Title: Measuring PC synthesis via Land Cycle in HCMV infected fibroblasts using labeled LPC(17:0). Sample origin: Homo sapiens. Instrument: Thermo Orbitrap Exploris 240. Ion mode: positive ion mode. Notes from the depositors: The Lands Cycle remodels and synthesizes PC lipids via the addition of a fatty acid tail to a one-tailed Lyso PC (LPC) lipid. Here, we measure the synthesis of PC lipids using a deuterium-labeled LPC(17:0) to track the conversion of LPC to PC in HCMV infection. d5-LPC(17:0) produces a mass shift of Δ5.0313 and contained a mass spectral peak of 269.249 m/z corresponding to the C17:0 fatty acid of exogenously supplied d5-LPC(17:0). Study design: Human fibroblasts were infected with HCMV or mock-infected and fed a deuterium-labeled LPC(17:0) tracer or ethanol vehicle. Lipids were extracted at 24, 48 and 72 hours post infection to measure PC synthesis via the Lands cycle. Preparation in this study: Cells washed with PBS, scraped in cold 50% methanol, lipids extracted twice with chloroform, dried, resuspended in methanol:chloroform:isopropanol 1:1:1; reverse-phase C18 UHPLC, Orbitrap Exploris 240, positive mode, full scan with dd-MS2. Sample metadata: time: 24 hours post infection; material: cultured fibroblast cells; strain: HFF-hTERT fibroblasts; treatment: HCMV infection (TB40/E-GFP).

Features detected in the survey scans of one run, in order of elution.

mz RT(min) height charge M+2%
780.4443 1.47 8.7e5 - -
782.4414 1.48 1.0e6 - -
784.4384 1.52 8.7e5 1 -
267.1226 1.97 8.8e5 1 -
263.0814 1.97 8.7e5 1 -
440.2814 1.99 8.2e5 1 -
419.2404 2.00 8.4e5 1 -
209.1900 2.17 7.6e5 1 -
577.1339 2.30 1.0e6 - -
594.1605 2.33 2.5e6 1 7
599.1159 2.34 7.3e5 1 7
426.2179 3.92 6.4e5 - -
425.2145 3.99 3.1e6 - -
403.2327 3.99 2.7e6 - -
329.1594 4.10 9.5e5 - -
504.3530 4.10 8.4e5 1 4
544.3396 4.22 1.4e6 1 5
502.2927 4.24 9.6e5 1 -
572.3345 4.39 8.7e5 1 7
496.3397 4.58 1.3e6 - -
269.0994 4.59 4.5e6 - -
241.0681 4.62 6.6e5 1 -
522.3553 4.63 1.5e6 1 -
270.1027 4.63 8.6e5 - -
650.4388 4.91 1.7e6 1 8
256.2633 5.00 1.9e7 1 1
674.4619 5.00 8.1e5 1 -
676.4541 5.02 1.6e6 1 7
623.4522 5.02 6.9e5 2 -
637.3049 5.03 1.1e6 1 9
601.4393 5.03 6.9e5 2 -
530.4414 5.10 1.9e6 1 -
535.3966 5.10 9.1e5 1 6
369.2998 5.10 8.9e5 1 -
353.2661 5.16 2.1e6 1 -
524.3709 5.16 1.8e6 1 4
313.2736 5.16 1.7e6 1 2
282.2790 5.18 2.6e6 1 -
725.5201 5.28 7.0e5 2 -
703.5071 5.29 9.8e5 2 -
413.3237 5.31 7.7e5 1 -
681.4940 5.32 1.3e6 2 -
659.4811 5.35 1.8e6 2 -
637.4679 5.36 2.2e6 2 -
615.4549 5.39 2.2e6 2 -
593.4419 5.42 2.3e6 2 -
571.4287 5.44 1.9e6 2 -
549.4158 5.47 1.3e6 2 -
339.2869 5.50 1.0e6 1 -
527.4027 5.50 9.3e5 2 -
284.2946 5.54 1.7e7 1 2
904.6915 5.58 6.8e5 1 18
341.3049 5.61 1.5e7 1 2
359.3155 5.61 9.2e6 1 2
402.3385 5.61 2.3e6 1 -
407.2939 5.61 1.6e6 1 -
285.2787 5.61 1.1e6 1 -
365.3025 5.61 1.1e6 1 -
742.6351 5.61 8.9e5 1 -
267.2681 5.61 8.1e5 1 -
401.3419 5.61 6.7e5 - -
381.2975 5.62 1.6e7 1 2
739.6051 5.62 1.7e6 1 10
429.2757 5.62 6.7e5 1 -
860.6653 5.62 6.4e5 1 15
310.3103 5.63 1.9e6 1 -
816.6394 5.65 6.8e5 1 11
702.2128 5.68 6.4e5 1 32
402.3214 5.70 1.5e6 1 -
401.3414 5.74 1.1e6 1 3
391.2842 5.88 2.8e7 1 3
492.4045 5.88 1.2e7 1 5
413.2661 5.88 9.7e6 1 3
803.5421 5.88 2.2e6 1 14
279.1590 5.88 1.8e6 1 -
450.3577 5.88 1.4e6 1 6
478.3889 5.89 2.3e6 1 6
371.3155 5.91 1.9e6 1 -
776.2313 5.94 8.2e5 1 41
367.3182 5.94 7.7e5 1 -
1153.7194 5.96 3.1e6 1 23
1175.7013 5.96 1.7e6 1 24
312.3260 5.98 1.4e6 1 -
884.5422 6.00 9.0e5 1 -
338.3416 6.03 4.1e7 1 2
360.3236 6.03 3.5e6 1 2
675.6754 6.03 2.8e6 1 -
439.4621 6.03 1.2e6 1 -
321.3150 6.05 1.2e6 1 -
558.4725 6.07 1.2e7 1 6
397.3312 6.07 6.6e6 1 3
563.4278 6.07 5.1e6 1 6
369.2998 6.07 2.1e6 1 2
642.5662 6.09 5.3e6 1 8
628.5506 6.09 8.4e5 1 14
600.5195 6.09 7.0e5 1 10
1227.7572 6.18 7.8e5 1 29
1249.7392 6.18 6.9e5 1 30
547.5197 6.20 8.9e5 1 -
838.5582 6.21 1.5e6 1 13
843.5134 6.21 1.3e6 1 13
850.2499 6.21 7.1e5 1 40
419.3156 6.22 9.3e5 1 -
502.4102 6.24 1.0e6 1 -
762.6234 6.31 1.5e6 1 13
1046.6587 6.33 4.2e6 1 22
1024.6767 6.35 6.9e6 1 21
675.5430 6.37 4.1e6 1 8
902.5739 6.40 9.9e5 1 19
907.5293 6.40 7.9e5 1 16
340.3573 6.42 1.7e6 1 -
797.5294 6.44 8.7e5 1 13
366.3730 6.47 9.6e5 1 -
701.5586 6.48 5.4e6 1 9
678.5063 6.48 1.0e6 1 8
862.6237 6.50 1.6e6 1 15
884.6055 6.50 1.2e6 1 14
723.5406 6.50 7.0e5 1 9
719.5691 6.57 9.1e5 1 9
689.5586 6.58 3.0e6 1 9
429.3727 6.58 1.5e6 1 -
704.5219 6.66 3.6e6 1 11
462.1465 6.66 2.6e6 1 17
537.5352 6.66 1.8e6 1 6
445.1199 6.66 1.4e6 1 19
778.5371 6.66 1.4e6 1 -
429.0887 6.66 1.3e6 1 21
728.5219 6.66 1.1e6 - -
359.0284 6.66 1.0e6 1 14
885.5449 6.66 6.6e5 1 -
603.5345 6.66 6.5e5 1 11
553.3896 6.69 1.1e6 1 -
928.5893 6.69 6.6e5 1 -
531.4076 6.70 5.8e6 1 4
764.6389 6.70 2.6e6 1 15
632.5278 6.70 1.4e6 1 -
904.5894 6.72 9.4e6 1 15
909.5447 6.72 7.3e6 1 15
627.5343 6.72 5.1e6 1 11
887.5630 6.72 3.4e6 1 18
931.5266 6.72 1.7e6 1 -
692.5219 6.72 1.2e6 1 -
755.5404 6.73 1.0e6 1 -
369.2998 6.74 3.7e6 1 3
1052.7080 6.74 7.9e5 1 23
530.4413 6.76 9.9e6 1 4
614.5350 6.76 5.9e6 1 8
722.5535 6.76 2.1e6 1 11
700.5718 6.76 1.5e6 1 -
600.5194 6.76 1.2e6 1 -
572.4881 6.76 8.2e5 1 -
535.3967 6.77 3.4e6 1 6
682.5608 6.77 7.1e5 1 -
754.5370 6.79 2.2e6 - -
804.5527 6.79 1.7e6 1 13
729.5702 6.79 1.0e6 1 -
784.5079 6.79 6.8e5 1 -
1261.8141 6.79 6.6e5 1 36
703.5738 6.80 1.8e8 1 10
725.5559 6.80 2.1e7 1 10
793.5430 6.80 1.8e6 1 17
930.6047 6.80 9.1e5 1 19
726.0580 6.80 8.2e5 - -
741.5307 6.80 7.1e5 - -
718.5374 6.85 3.2e6 1 10
492.4773 6.87 1.4e6 1 -
858.5235 6.89 6.5e5 1 20
397.3312 6.91 4.6e6 1 3
780.5526 6.92 1.6e7 1 12
730.5373 6.92 1.4e7 1 11
586.5038 6.92 1.3e7 1 6
670.5976 6.92 8.9e6 1 9
425.3624 6.92 5.1e6 1 4
591.4592 6.92 4.8e6 1 9
656.5820 6.92 1.5e6 1 13
628.5506 6.92 1.2e6 - -
607.4332 6.92 8.3e5 1 -
752.5191 6.92 7.8e5 1 -
728.5196 6.95 1.3e6 - -
802.5346 6.95 8.8e5 1 -
706.5373 6.98 2.2e7 1 10
729.5897 6.98 2.3e6 1 13
727.5722 6.99 1.9e6 1 7
933.5421 6.99 1.5e6 1 15
768.5528 6.99 1.4e6 1 13
911.5603 7.00 5.6e6 1 16
240.2685 7.00 7.9e5 - -
830.5685 7.00 7.4e5 1 11
887.5606 7.00 7.1e5 1 -
906.6050 7.02 1.1e7 1 13
629.5499 7.02 6.9e6 1 9
518.4929 7.02 3.0e6 1 6
865.5784 7.02 7.2e5 1 -
705.5900 7.03 2.6e7 1 10
889.5785 7.03 4.5e6 1 16
882.6050 7.03 1.5e6 1 -
605.5500 7.03 1.3e6 1 -
1466.9088 7.03 9.2e5 1 39
690.5063 7.03 7.3e5 1 -
409.3828 7.03 7.1e5 1 -
1237.8142 7.04 3.0e6 1 26
788.5425 7.04 2.3e6 - -
1259.7964 7.04 7.2e5 1 33
756.5527 7.06 1.3e7 1 10
717.5898 7.06 4.3e6 1 11
744.5529 7.06 3.4e6 1 13
836.5417 7.06 2.6e6 1 -
762.5269 7.06 2.0e6 1 -
786.5033 7.06 1.6e6 1 -
369.3515 7.06 1.4e6 1 -
932.6205 7.06 1.4e6 1 13
497.3578 7.06 1.0e6 1 -
865.6997 7.06 8.0e5 1 -
764.5212 7.07 1.4e7 1 12
838.5587 7.07 1.5e6 1 20
776.5424 7.07 9.6e5 - -
1263.8299 7.09 1.3e7 1 28
814.5585 7.09 3.2e6 1 13
716.5218 7.09 1.8e6 1 -
789.5456 7.09 1.1e6 - -
732.5528 7.10 1.3e8 1 11
740.5215 7.10 4.3e6 1 8
1285.8117 7.10 2.6e6 1 38
794.5683 7.10 2.2e6 1 12
536.5035 7.10 1.9e6 1 -
722.5113 7.11 6.2e6 1 10
754.5347 7.13 5.2e6 1 -
506.4930 7.13 1.4e6 1 -
920.6205 7.13 8.4e5 1 -
762.5035 7.13 6.9e5 1 -
882.6206 7.13 6.6e5 1 -
744.4928 7.14 1.5e6 1 12
822.5216 7.14 7.4e5 1 -
806.5682 7.17 2.2e7 1 13
790.5370 7.18 4.8e6 1 13
812.5190 7.18 1.7e6 1 12
858.6201 7.18 1.3e6 1 25
828.5500 7.18 1.1e6 1 15
880.6019 7.18 8.5e5 1 -
720.5532 7.19 7.3e6 1 10
758.5682 7.22 8.3e7 1 12
782.5682 7.22 7.0e7 1 12
766.5370 7.22 4.4e6 1 -
536.1651 7.22 3.5e6 1 22
804.5503 7.22 3.4e6 1 -
788.5188 7.22 1.4e6 1 -
503.1073 7.22 9.1e5 - -
790.5581 7.23 1.1e7 1 12
812.5401 7.23 4.7e6 1 8
764.5576 7.23 3.4e6 1 -
834.5222 7.23 1.3e6 1 -
750.5844 7.25 6.5e5 - -
719.6056 7.25 6.5e5 1 -
832.5839 7.27 1.0e7 1 15
770.5684 7.27 2.2e6 1 14
884.6357 7.27 1.0e6 1 17
690.5425 7.27 9.5e5 1 -
1106.7557 7.29 7.4e5 1 -
830.5658 7.30 2.6e6 - -
778.5357 7.30 9.2e5 1 -
585.4833 7.30 9.1e5 - -
1103.8665 7.30 7.0e5 1 -
731.6055 7.32 1.1e7 1 10
563.4278 7.32 8.0e6 1 6
628.5506 7.32 2.9e6 1 9
579.4018 7.32 1.6e6 1 -
753.5871 7.32 1.0e6 1 -
792.5517 7.32 8.3e5 - -
840.5738 7.32 7.0e5 - -
558.4725 7.33 2.6e7 1 6
746.5687 7.33 2.2e7 1 11
642.5662 7.33 1.7e7 1 8
397.3312 7.33 1.3e7 1 3
369.2998 7.33 4.4e6 1 -
425.3624 7.33 1.2e6 - -
640.5506 7.33 7.1e5 1 -
810.5901 7.34 8.0e6 1 3
600.5195 7.34 2.4e6 1 10
748.5266 7.36 1.3e7 1 13
770.5083 7.36 4.6e6 1 15
831.5692 7.36 1.6e6 - -
792.4903 7.36 9.3e5 1 -
1100.9398 7.37 6.8e5 - -
808.5839 7.38 5.5e7 1 -
520.5085 7.38 5.2e7 1 7
538.5192 7.38 1.6e7 1 7
560.5009 7.38 9.5e6 1 7
639.6393 7.38 4.8e6 1 8
502.4980 7.38 3.2e6 1 -
564.5152 7.38 2.9e6 1 -
665.6354 7.38 1.8e6 1 -
264.2684 7.38 1.7e6 1 -
1098.0125 7.38 1.6e6 1 -
625.6237 7.38 1.0e6 - -
576.4750 7.38 8.5e5 - -
692.5583 7.38 8.1e5 1 -
586.4968 7.38 7.4e5 - -
563.5191 7.38 6.8e5 - -
1132.7708 7.40 1.5e6 1 31
1154.7522 7.40 1.2e6 1 26
820.5839 7.40 8.5e5 1 -
1448.0479 7.40 7.2e5 1 -
724.5269 7.41 2.8e7 1 10
746.5088 7.41 7.7e6 1 -
768.4903 7.41 1.8e6 1 -
750.5574 7.42 2.4e6 1 14
742.5372 7.42 9.6e5 1 -
663.4531 7.44 1.8e7 1 10
772.5838 7.44 1.5e7 1 11
718.5375 7.44 8.5e6 1 7
764.5729 7.44 7.3e6 1 -
762.6228 7.44 5.8e6 1 14
796.5839 7.44 4.7e6 1 -
680.4795 7.44 3.5e6 1 -
740.5193 7.44 1.9e6 1 11
794.6256 7.44 1.2e6 1 -
685.4347 7.44 8.8e5 1 -
722.5264 7.44 8.7e5 1 -
858.5993 7.44 7.3e5 1 -
734.5687 7.45 6.6e7 1 11
774.5422 7.45 7.9e6 1 13
790.5733 7.45 4.1e6 1 -
716.5582 7.45 3.9e6 1 -
756.5509 7.45 3.8e6 1 -
796.5242 7.45 2.2e6 1 -
836.6055 7.45 1.6e6 - -
721.6446 7.45 1.5e6 1 -
757.6209 7.45 9.7e5 1 -
816.5742 7.46 1.1e6 - -
1265.8457 7.48 4.5e6 1 31
733.6213 7.48 3.2e6 1 15
565.5662 7.48 2.5e6 1 -
1287.8276 7.48 2.3e6 1 28
784.5841 7.49 4.9e7 1 12
750.5423 7.49 2.5e7 1 11
772.5239 7.49 5.7e6 1 -
1359.8492 7.49 2.4e6 1 36
1337.8664 7.49 2.4e6 1 37
704.5585 7.49 9.2e5 - -
766.5730 7.50 2.0e7 1 10
1510.1214 7.50 1.0e6 1 -
823.6031 7.50 1.0e6 1 -
766.5344 7.53 2.7e6 1 -
850.5529 7.53 2.2e6 1 -
788.5554 7.53 1.1e6 1 -
1520.1618 7.53 1.1e6 1 -
546.5242 7.53 7.9e5 - -
760.5837 7.54 5.3e8 1 12
744.5533 7.54 1.1e7 1 -
792.5526 7.54 9.2e6 1 -
814.5342 7.54 2.4e6 1 -
822.5997 7.54 1.7e6 - -
783.0674 7.54 1.4e6 1 -
742.5740 7.54 1.1e6 1 -
794.5949 7.54 7.8e5 - -
540.5348 7.56 6.5e6 1 7
817.5920 7.56 8.0e5 - -
562.5164 7.56 7.6e5 - -
769.5926 7.57 3.0e6 - -
798.5395 7.57 2.2e6 1 12
867.5432 7.57 9.8e5 1 -
776.5576 7.58 1.9e6 - -
768.5525 7.60 2.4e7 1 11
792.5888 7.60 7.3e6 1 -
790.5345 7.60 5.8e6 1 12
812.5168 7.60 1.1e6 1 -
627.5342 7.60 6.9e5 1 -
768.5895 7.61 5.6e6 - -
749.5877 7.61 2.4e6 1 -
818.6046 7.61 2.4e6 1 13
770.5954 7.61 1.1e6 - -
816.5883 7.61 9.6e5 - -
521.4563 7.62 6.9e5 - -
738.5424 7.64 1.9e6 1 -
534.5243 7.64 1.1e6 1 -
796.0755 7.64 1.0e6 - -
887.6548 7.64 7.4e5 - -
860.6149 7.65 1.5e6 - -
886.6516 7.65 7.4e5 - -
842.5893 7.65 7.2e5 1 -
786.5994 7.66 2.3e8 1 13
834.5996 7.66 1.2e7 1 -
748.5844 7.66 4.9e6 - -
1108.7709 7.66 3.3e6 1 23
1130.7523 7.66 1.9e6 1 32
876.5682 7.66 1.4e6 1 -
824.5552 7.66 8.4e5 1 -
730.5738 7.66 6.9e5 1 -
893.5590 7.66 6.5e5 1 -
764.6387 7.68 1.1e7 1 14
794.6048 7.68 9.5e6 1 17
794.5685 7.68 4.1e6 1 -
798.5996 7.68 3.8e6 1 17
816.5500 7.68 1.2e6 1 -
638.6554 7.68 9.8e5 - -
856.5811 7.68 9.6e5 1 -
537.5351 7.69 5.6e6 1 9
810.5995 7.70 6.9e7 1 14
726.5425 7.70 5.1e6 1 10
610.1837 7.70 2.8e6 1 26
